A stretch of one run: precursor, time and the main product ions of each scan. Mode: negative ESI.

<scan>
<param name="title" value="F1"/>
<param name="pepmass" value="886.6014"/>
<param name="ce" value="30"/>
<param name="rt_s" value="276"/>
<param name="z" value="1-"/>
<mz_array>478.3160 479.3202</mz_array>
<intensity_array>100 5</intensity_array>
</scan>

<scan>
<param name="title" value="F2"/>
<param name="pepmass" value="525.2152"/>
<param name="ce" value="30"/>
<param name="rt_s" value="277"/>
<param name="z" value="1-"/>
<mz_array>78.9590 116.9283 152.9955 153.9990 171.0060 437.2667 438.2698</mz_array>
<intensity_array>12 98 100 5 4 30 19</intensity_array>
</scan>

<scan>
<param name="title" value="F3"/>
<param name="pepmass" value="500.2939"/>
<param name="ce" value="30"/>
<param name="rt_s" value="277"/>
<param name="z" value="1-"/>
<mz_array>296.1107 297.1188 500.2891</mz_array>
<intensity_array>1 2 100</intensity_array>
</scan>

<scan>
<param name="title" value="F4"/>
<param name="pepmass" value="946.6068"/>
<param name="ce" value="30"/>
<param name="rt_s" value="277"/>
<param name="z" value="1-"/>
<mz_array>538.3190 539.3237</mz_array>
<intensity_array>100 7</intensity_array>
</scan>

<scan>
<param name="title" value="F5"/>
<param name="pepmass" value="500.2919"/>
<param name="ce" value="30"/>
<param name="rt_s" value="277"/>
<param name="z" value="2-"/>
<mz_array>296.6163 297.1188 297.6158 500.2889</mz_array>
<intensity_array>27 7 1 100</intensity_array>
</scan>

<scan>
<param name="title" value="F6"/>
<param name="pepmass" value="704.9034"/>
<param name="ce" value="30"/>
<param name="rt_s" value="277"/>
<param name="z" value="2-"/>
<mz_array>296.6161 297.1185</mz_array>
<intensity_array>100 23</intensity_array>
</scan>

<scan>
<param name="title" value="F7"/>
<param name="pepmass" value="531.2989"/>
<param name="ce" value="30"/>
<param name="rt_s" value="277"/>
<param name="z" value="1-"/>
<mz_array>59.0342 531.2968</mz_array>
<intensity_array>4 100</intensity_array>
</scan>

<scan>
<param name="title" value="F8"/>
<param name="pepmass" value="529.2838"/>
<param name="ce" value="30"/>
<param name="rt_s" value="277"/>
<mz_array>96.9599 499.2723 529.2822</mz_array>
<intensity_array>1 2 100</intensity_array>
</scan>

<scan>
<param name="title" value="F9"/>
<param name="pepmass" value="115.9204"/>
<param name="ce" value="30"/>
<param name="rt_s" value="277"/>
<mz_array>73.0294 99.9257 115.9205</mz_array>
<intensity_array>1 5 100</intensity_array>
</scan>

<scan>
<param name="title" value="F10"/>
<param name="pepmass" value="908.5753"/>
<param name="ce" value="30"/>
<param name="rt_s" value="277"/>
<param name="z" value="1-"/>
<mz_array>407.2788 478.3161 498.2882 499.2908 500.2897 501.2591</mz_array>
<intensity_array>4 4 72 100 66 4</intensity_array>
</scan>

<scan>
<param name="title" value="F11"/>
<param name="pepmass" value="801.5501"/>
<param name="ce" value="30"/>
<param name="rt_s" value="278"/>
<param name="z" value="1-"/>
<mz_array>393.2631 394.2670</mz_array>
<intensity_array>100 6</intensity_array>
</scan>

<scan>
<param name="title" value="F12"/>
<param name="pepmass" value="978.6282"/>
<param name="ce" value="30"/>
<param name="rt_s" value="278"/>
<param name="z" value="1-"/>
<mz_array>498.2881 570.3413 571.3448</mz_array>
<intensity_array>6 100 5</intensity_array>
</scan>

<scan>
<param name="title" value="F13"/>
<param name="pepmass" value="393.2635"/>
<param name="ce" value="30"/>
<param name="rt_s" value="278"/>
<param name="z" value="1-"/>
<mz_array>393.1270 393.2630 393.3677 393.3978</mz_array>
<intensity_array>1 100 1 1</intensity_array>
</scan>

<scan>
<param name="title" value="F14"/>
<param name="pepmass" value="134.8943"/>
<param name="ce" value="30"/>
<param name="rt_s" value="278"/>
<mz_array>134.8673 134.8944 134.9215</mz_array>
<intensity_array>4 100 1</intensity_array>
</scan>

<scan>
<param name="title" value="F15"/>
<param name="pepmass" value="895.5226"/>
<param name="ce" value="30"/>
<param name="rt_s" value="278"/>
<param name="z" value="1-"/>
<mz_array>487.2339 487.3047 488.2375</mz_array>
<intensity_array>100 8 7</intensity_array>
</scan>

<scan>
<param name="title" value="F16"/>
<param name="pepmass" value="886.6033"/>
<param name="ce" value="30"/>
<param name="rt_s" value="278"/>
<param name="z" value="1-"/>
<mz_array>407.2787 478.3165 479.3217</mz_array>
<intensity_array>5 100 10</intensity_array>
</scan>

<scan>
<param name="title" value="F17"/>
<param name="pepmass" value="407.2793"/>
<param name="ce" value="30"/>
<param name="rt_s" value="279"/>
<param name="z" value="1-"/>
<mz_array>405.2644 407.2770</mz_array>
<intensity_array>1 100</intensity_array>
</scan>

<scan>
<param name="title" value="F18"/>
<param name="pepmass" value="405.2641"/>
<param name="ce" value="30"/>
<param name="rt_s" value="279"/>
<mz_array>361.2737 405.2622</mz_array>
<intensity_array>1 100</intensity_array>
</scan>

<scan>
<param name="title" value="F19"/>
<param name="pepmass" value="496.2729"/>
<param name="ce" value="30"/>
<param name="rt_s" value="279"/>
<mz_array>496.0820 496.1200 496.2721 496.4641</mz_array>
<intensity_array>1 1 100 1</intensity_array>
</scan>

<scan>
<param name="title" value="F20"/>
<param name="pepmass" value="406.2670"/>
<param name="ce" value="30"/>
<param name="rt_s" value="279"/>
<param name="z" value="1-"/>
<mz_array>362.2772 406.2660</mz_array>
<intensity_array>1 100</intensity_array>
</scan>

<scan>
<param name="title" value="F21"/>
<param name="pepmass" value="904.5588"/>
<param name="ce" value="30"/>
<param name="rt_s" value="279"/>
<mz_array>498.2874 499.2909</mz_array>
<intensity_array>100 6</intensity_array>
</scan>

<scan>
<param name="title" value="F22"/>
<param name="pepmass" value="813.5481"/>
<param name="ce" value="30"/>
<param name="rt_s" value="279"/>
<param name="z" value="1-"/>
<mz_array>405.2628 406.2658 407.2707</mz_array>
<intensity_array>100 43 16</intensity_array>
</scan>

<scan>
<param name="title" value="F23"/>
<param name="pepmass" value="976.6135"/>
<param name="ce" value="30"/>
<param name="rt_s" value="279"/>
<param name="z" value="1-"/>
<mz_array>570.3417 571.3452</mz_array>
<intensity_array>100 6</intensity_array>
</scan>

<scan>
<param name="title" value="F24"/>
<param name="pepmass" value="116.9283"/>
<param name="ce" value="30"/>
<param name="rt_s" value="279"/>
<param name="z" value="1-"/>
<mz_array>73.0294 99.9257 116.9283</mz_array>
<intensity_array>1 2 100</intensity_array>
</scan>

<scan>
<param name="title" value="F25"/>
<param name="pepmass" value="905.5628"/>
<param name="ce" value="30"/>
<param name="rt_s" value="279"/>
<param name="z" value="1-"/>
<mz_array>498.2878 499.2909 500.2903</mz_array>
<intensity_array>100 64 3</intensity_array>
</scan>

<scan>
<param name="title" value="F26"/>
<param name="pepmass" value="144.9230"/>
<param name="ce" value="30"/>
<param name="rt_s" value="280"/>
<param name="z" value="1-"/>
<mz_array>100.9334 101.9337</mz_array>
<intensity_array>100 3</intensity_array>
</scan>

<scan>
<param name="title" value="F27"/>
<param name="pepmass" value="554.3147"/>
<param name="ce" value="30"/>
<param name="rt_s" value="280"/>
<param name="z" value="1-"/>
<mz_array>61.5915 554.3135</mz_array>
<intensity_array>4 100</intensity_array>
</scan>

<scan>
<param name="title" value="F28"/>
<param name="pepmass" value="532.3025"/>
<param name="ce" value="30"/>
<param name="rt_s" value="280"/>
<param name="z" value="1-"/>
<mz_array>59.0343 532.3010</mz_array>
<intensity_array>1 100</intensity_array>
</scan>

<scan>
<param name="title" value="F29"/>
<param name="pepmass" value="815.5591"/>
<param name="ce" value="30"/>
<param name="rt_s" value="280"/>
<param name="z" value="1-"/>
<mz_array>405.2633 406.2666 407.2761 408.2804</mz_array>
<intensity_array>49 56 100 4</intensity_array>
</scan>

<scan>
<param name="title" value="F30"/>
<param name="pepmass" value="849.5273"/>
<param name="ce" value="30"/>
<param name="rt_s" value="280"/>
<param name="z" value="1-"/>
<mz_array>405.2635 405.3333 406.2672 407.2789 408.2828 441.2408</mz_array>
<intensity_array>100 3 7 6 4 19</intensity_array>
</scan>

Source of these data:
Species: Mus musculus
Acquired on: Thermo Orbitrap Exploris 120
Time: 8 weeks
Material: ileal contents
Extract: 80% methanol-water
Treatment: saline control (gavage)
Dose: 0 mg/kg
Strain: C57BL/6J
Project: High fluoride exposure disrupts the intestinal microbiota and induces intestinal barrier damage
